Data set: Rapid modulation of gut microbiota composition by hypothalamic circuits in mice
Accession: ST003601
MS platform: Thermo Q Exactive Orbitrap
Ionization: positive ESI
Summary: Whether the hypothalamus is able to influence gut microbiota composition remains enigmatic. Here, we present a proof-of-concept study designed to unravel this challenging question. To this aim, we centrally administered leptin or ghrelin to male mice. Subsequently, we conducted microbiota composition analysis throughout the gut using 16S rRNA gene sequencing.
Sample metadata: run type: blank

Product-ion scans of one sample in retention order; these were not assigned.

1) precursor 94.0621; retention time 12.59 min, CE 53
high: m/z 52.019; 53.026; 57.568; 67.042

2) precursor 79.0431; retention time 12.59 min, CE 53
high: m/z 52.019
mid: m/z 79.042
low: m/z 59.018; 59.599; 62.821; 69.124; 74.514; 75.030; 75.800

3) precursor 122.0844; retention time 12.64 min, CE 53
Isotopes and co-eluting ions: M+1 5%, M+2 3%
high: m/z 77.091
mid: m/z 59.068
low: m/z 70.508; 70.794; 76.896; 104.361

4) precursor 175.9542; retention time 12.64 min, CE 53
high: m/z 129.105
mid: m/z 111.081
low: m/z 56.374; 56.453; 57.107; 59.122; 59.142; 59.479; 96.561; 98.078; 114.476

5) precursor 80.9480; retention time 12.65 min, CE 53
high: m/z 53.998; 54.034

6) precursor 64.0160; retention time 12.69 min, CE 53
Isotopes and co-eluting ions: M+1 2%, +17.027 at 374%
high: m/z 53.922; 55.398; 56.753; 64.018

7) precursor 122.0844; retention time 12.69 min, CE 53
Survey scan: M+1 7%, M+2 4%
high: m/z 75.076
mid: m/z 105.070; 122.085

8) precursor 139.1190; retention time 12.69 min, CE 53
high: m/z 77.028; 92.110
mid: m/z 92.000; 92.006; 92.046; 93.045
low: m/z 61.081; 65.933; 74.087; 121.039

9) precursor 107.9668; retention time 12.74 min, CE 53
high: m/z 55.176; 58.608; 63.000; 67.535; 86.694

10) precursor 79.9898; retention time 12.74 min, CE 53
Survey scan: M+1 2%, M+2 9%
high: m/z 52.018; 52.054; 53.498; 53.618; 56.576; 56.763; 60.025; 70.703

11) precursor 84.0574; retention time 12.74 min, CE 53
high: m/z 56.050; 59.930; 70.923

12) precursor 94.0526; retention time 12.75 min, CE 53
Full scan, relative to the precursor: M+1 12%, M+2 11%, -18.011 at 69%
high: m/z 52.019; 53.026; 88.019; 94.053
